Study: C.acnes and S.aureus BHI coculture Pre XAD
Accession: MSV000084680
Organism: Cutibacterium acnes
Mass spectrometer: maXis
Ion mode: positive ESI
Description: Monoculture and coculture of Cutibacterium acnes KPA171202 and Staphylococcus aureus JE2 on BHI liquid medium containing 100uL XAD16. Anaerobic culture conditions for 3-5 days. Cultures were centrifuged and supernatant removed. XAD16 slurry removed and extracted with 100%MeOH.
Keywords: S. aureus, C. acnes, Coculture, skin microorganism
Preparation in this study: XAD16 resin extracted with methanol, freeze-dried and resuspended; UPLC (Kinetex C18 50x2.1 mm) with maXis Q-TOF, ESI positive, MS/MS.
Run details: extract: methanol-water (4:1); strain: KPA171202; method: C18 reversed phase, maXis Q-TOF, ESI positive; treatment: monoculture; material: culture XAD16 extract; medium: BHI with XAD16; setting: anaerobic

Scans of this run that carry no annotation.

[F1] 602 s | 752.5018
peak_mz = 146.0857,383.1470,439.2016,440.2014,495.2656,496.2710,497.2642,551.3268,552.3290,553.3292,607.3894,608.3889,609.3852,663.4526,664.4545,665.4661,685.4291,686.4337,687.4559
Abundance = 40,41,82,47,777,302,40,1000,355,67,682,189,64,360,266,56,55,50,43

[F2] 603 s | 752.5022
peak_mz = 263.1363,439.2065,440.2062,495.2657,496.2732,551.3289,552.3314,553.3281,554.3353,607.3844,608.3950,609.3921,663.4519,664.4548,665.4561,685.4313,686.4303,686.4714,708.3701,750.4819
Abundance = 69,171,43,811,208,1000,337,112,50,662,347,102,408,211,53,128,63,70,44,47

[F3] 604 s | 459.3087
peak_mz = 119.0861,291.0776,312.1964,457.3492,459.3066
Abundance = 35,23,23,566,1000

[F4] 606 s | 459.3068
peak_mz = 111.1155,344.0957,457.3483,459.3081
Abundance = 26,23,566,1000

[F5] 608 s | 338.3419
peak_mz = 135.1160,192.1459,195.0929,224.1268,225.1304,292.1579,336.2567
Abundance = 46,47,69,1000,138,51,271

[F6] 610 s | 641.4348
peak_mz = 99.0815,101.0985,117.0901,118.0889,175.0241,175.1315,176.1350,185.1245,198.1071,229.1536,233.1779,247.1078,263.1834,280.1579,281.1643,283.1259,283.2655,284.2601,302.1631,313.1988,331.2086,336.2013,345.3126,371.2365,389.2496,447.2943,503.3164,505.3324,545.3859,563.3932,564.3714,621.4190,638.4090,639.3291,639.4188,641.4360
Abundance = 62,60,455,58,66,303,86,72,64,63,172,59,62,177,142,111,149,65,65,108,198,75,58,84,295,361,76,277,73,114,73,169,65,82,88,1000

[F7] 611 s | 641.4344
peak_mz = 117.0917,157.1066,158.9705,175.1333,186.1257,197.1138,215.1456,229.1525,233.1748,234.1498,235.1536,251.1907,252.1559,262.1465,278.1385,280.1542,283.2731,291.2209,313.2055,331.2136,371.2409,372.2483,389.2490,447.2894,477.3192,487.3275,505.3341,506.3428,545.3639,563.3677,563.3983,621.4200,638.4025,639.3960,639.4686,641.4368
Abundance = 139,52,79,156,92,50,59,51,81,131,52,61,48,98,62,273,49,74,114,59,83,55,197,240,46,68,177,71,52,50,61,46,47,55,49,1000

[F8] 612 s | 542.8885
peak_mz = 99.0776,157.1216,158.1270,174.0589,183.0643,188.0707,210.1094,215.1699,229.1573,233.1734,256.2556,264.1213,283.2612,284.2957,295.1915,311.3009,353.2245,370.2573,371.2394,381.2854,390.2556,411.2737,429.2762,432.2441,433.2428,469.3082,482.3753,505.3342,540.5344,541.3621
Abundance = 299,1000,364,126,183,152,127,356,191,228,173,266,183,193,206,157,153,295,364,134,127,179,168,134,130,134,269,168,646,165

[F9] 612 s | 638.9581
peak_mz = 117.0907,157.1046,175.0989,175.1310,186.1258,215.1583,233.1760,234.1439,234.1783,280.1491,283.2752,291.2219,309.2258,313.1987,317.1863,331.2101,351.2639,387.2294,389.2512,407.2971,430.2790,447.2937,448.3027,477.3123,487.3197,505.3343,506.3340,509.5041,545.3649,561.3594,563.3663,564.3730,603.4070,621.4206,622.4312,637.4085
Abundance = 597,442,137,606,267,187,754,137,249,264,217,211,196,439,182,398,170,196,1000,184,178,543,246,241,281,583,339,187,133,163,250,187,151,253,192,133

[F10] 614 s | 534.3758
peak_mz = 107.0512,121.1013,132.1001,157.1234,171.1346,176.0710,215.1666,236.1216,255.1571,279.1307,280.2674,281.3033,282.2766,295.1899,299.3063,313.2718,347.1475,353.2338,364.2267,371.2410,372.2464,392.2223,393.2177,403.2039,404.2123,411.2684,429.2821,430.2923,459.2632,461.2593,462.2347,489.2655,490.2752,515.3185,531.4692,532.4870
Abundance = 96,103,115,613,142,105,155,112,109,148,95,176,1000,130,234,86,176,278,114,343,143,162,114,394,96,147,260,107,337,114,107,521,182,95,116,179

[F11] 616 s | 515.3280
peak_mz = 197.0347,215.0475,291.0771,292.0772,347.1384,348.1441,403.2020,404.2050,459.2658,460.2633,515.3221
Abundance = 85,61,434,80,792,185,1000,229,194,79,47

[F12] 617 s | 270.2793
peak_mz = 98.0652,100.0726,102.0945,112.0777,114.0396,116.1079,126.0948,168.1018,169.0484,169.0896,189.1105,195.1441,207.1541,208.1567,224.1300,225.1608,226.1035,226.1447,229.0968,230.1391,240.1135,244.2667,254.2457,270.2775
Abundance = 53,50,59,128,71,53,68,387,58,90,124,92,65,56,102,750,71,243,56,154,59,50,76,1000

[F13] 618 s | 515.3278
peak_mz = 95.0544,132.1010,147.1224,148.1225,149.1313,155.0786,197.0378,210.2251,215.0428,256.2665,291.0767,292.0881,347.1404,348.1534,349.1430,385.1931,403.2018,404.2086,441.2642,459.2706,460.2642
Abundance = 46,47,53,50,42,43,202,42,58,90,467,66,878,104,56,55,1000,300,51,393,49

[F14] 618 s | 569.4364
peak_mz = 128.0582,152.0799,157.1002,173.0933,173.1345,185.1490,203.1423,209.0840,211.0311,219.1784,222.1242,231.1705,237.1308,251.1447,252.1450,282.2837,283.2739,284.2923,285.3018,293.0607,300.3086,305.1917,307.2086,308.2216,310.3149,311.3201,312.3188,314.1120,357.2487,363.2693,364.2775,458.3175,506.3488,513.3649,567.2595,569.4362
Abundance = 47,50,236,66,53,49,78,46,60,361,62,49,67,286,54,234,137,271,65,65,74,54,209,54,156,140,86,64,48,1000,274,59,46,138,54,751

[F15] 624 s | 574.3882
peak_mz = 115.0725,125.0872,126.0631,135.0831,148.0643,157.1223,158.1239,169.0459,172.1149,195.0690,215.1772,222.1027,223.0586,239.0600,241.0748,242.0817,257.0704,295.1963,310.1172,321.1339,331.2107,371.2518,373.2896,431.2875,441.2558,465.2431,497.0971,499.2979,553.8693,563.3772,572.0399,572.4240,574.3911
Abundance = 68,60,60,62,60,279,90,54,79,77,68,78,66,119,216,60,60,87,60,65,56,66,71,73,62,128,54,59,75,90,207,60,1000

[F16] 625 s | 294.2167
peak_mz = 95.0878,109.1020,123.0739,125.0713,132.0479,133.0343,134.1000,137.0698,151.1266,165.1176,170.1081,181.1312,194.1383,205.1364,221.1612,227.0910,237.1165,247.1451,249.1608,250.1626,252.1152,292.2740,294.2135
Abundance = 55,53,46,367,50,48,91,283,50,49,48,55,59,84,208,46,81,225,1000,218,46,62,339

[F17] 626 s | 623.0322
peak_mz = 269.9389,287.9462,289.9432,290.9251,291.9379,331.9526,333.9493,351.9603,353.9525,393.9705,413.9790,415.9728,455.9873,457.9814,475.9933,477.9899,540.0056,541.0103,558.0172,623.0312
Abundance = 44,50,55,50,44,131,42,88,42,191,128,144,204,56,235,381,1000,103,329,877

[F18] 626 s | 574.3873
peak_mz = 115.0727,157.1219,177.1219,206.1377,207.1399,215.1668,221.0432,241.0659,260.0143,273.2122,295.1883,353.2206,353.2383,371.2427,372.2446,389.2525,401.2151,417.2142,429.2856,430.2906,447.3026,465.2422,469.3062,506.3535,537.3244,563.3783,571.4351,572.0416,574.3879
Abundance = 70,201,22,32,21,151,21,39,26,55,21,22,28,44,30,24,28,26,58,23,31,21,25,24,26,26,26,46,1000

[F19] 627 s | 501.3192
peak_mz = 118.9691,133.0998,177.1642,179.1393,193.0828,201.1040,231.1116,255.0969,329.2531,361.2140,461.2783,485.3157,499.3185,499.3940,501.3199
Abundance = 26,30,62,26,27,30,33,26,28,27,92,78,30,27,1000

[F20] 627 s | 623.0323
peak_mz = 269.9396,287.9486,289.9449,290.9292,291.9402,329.9597,331.9561,351.9622,353.9558,373.9638,393.9714,395.9665,413.9764,415.9741,455.9868,457.9844,475.9954,477.9912,478.9888,540.0071,541.0093,558.0193,623.0323
Abundance = 45,49,73,43,50,47,108,93,45,49,248,56,148,153,219,70,231,436,44,1000,99,334,896

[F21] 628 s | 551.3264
peak_mz = 97.1045,115.0745,125.0698,128.0770,156.0300,165.0437,166.0794,174.0692,180.0395,195.0958,207.0612,211.1459,223.0623,227.0760,227.2077,229.2071,270.2337,276.1584,282.2839,293.2479,299.0626,300.2647,310.1530,310.3419,371.2163,407.2029,411.9887,489.2274,494.0015,549.4775,551.3266
Abundance = 63,83,53,49,47,49,52,49,55,48,48,68,72,51,71,47,53,51,49,56,54,53,50,49,56,48,47,54,85,70,1000

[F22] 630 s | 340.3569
peak_mz = 102.0942,110.0645,111.0802,113.0281,126.0942,158.1598,214.2156,221.1151,241.1238,243.1446,243.2427,245.0667,256.2714,265.2211,266.1087,270.2914,280.1197,282.2987,294.1646,310.2128,324.3225,338.2852,340.3553
Abundance = 50,32,60,34,47,39,32,42,32,33,35,37,42,50,35,33,41,36,70,42,32,139,1000

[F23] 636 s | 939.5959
peak_mz = 210.0837,219.1701,415.1754,416.1798,417.1775,471.2334,472.2385,527.2953,528.2956,563.2433,582.2433,939.5991
Abundance = 25,53,45,88,26,39,60,26,36,33,28,1000

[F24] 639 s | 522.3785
peak_mz = 132.1052,149.0235,150.0272,167.0352
Abundance = 81,1000,97,143

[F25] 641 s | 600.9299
peak_mz = 99.0822,100.0849,115.0736,117.0919,124.0848,132.1044,148.0976,157.1231,158.1245,175.1313,215.1661,216.1667,229.1514,233.1724,273.2033,274.2138,285.1402,295.1887,313.1961,340.1834,371.2470,429.2781,430.2821,470.3156,487.3105,488.3171,527.3448
Abundance = 186,63,127,93,63,134,68,1000,83,100,215,100,127,82,84,72,89,85,90,64,209,137,86,82,111,77,116

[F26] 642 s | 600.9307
peak_mz = 99.0819,115.0722,117.0884,157.1215,158.1280,175.1310,176.1344,215.1639,233.1771,273.2115,274.2101,353.2306,371.2420,389.2511,411.2772,429.2825,430.2865,469.3164,487.3306,505.3356,545.3488,563.3806,585.3939
Abundance = 85,133,82,1000,183,108,70,352,173,137,81,131,123,71,61,223,69,125,145,119,84,100,61

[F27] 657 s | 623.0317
peak_mz = 269.9352,287.9464,289.9400,290.9283,329.9592,331.9533,333.9474,349.9627,351.9596,353.9561,373.9659,391.9790,393.9706,395.9733,413.9796,415.9735,455.9863,457.9838,475.9951,477.9898,478.9879,540.0067,541.0085,558.0178,559.0164,623.0328
Abundance = 61,72,95,49,41,168,71,43,85,65,56,69,271,54,141,140,192,57,230,421,40,1000,154,286,42,876

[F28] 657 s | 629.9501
peak_mz = 105.0728,111.0795,117.0941,132.1053,141.0936,157.1227,158.1336,159.1414,175.1306,184.0695,199.1323,206.1371,209.0137,215.1601,225.0650,226.0946,233.1725,273.2029,291.2145,299.1497,330.1468,351.2165,353.2400,355.0684,357.0752,359.0793,371.2427,389.2638,429.2732,487.3279,527.3721,545.3641,628.3585
Abundance = 97,112,109,147,96,1000,116,120,210,107,94,271,88,116,91,90,127,214,174,92,123,91,103,212,162,108,249,117,279,195,109,88,142

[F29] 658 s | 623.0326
peak_mz = 125.9915,269.9368,287.9457,289.9449,290.9293,291.9413,292.9194,311.9491,329.9554,331.9533,333.9462,351.9609,353.9574,373.9636,391.9785,393.9681,395.9649,413.9748,415.9742,455.9868,457.9836,475.9936,476.9988,477.9896,478.9841,540.0056,541.0029,558.0168,623.0312
Abundance = 43,41,64,93,49,61,51,62,65,138,56,114,46,45,44,254,81,159,226,214,77,269,41,433,58,1000,112,427,957

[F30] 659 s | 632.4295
peak_mz = 115.0732,157.1203,158.1260,177.1233,215.1637,233.1795,273.2130,295.1887,312.1592,331.2417,354.2219,371.2379,429.2798,430.2803,487.3271,505.3300,527.3618,590.3238,621.4179,632.4306
Abundance = 41,281,60,29,116,69,39,48,30,35,34,83,48,35,63,38,46,39,37,1000
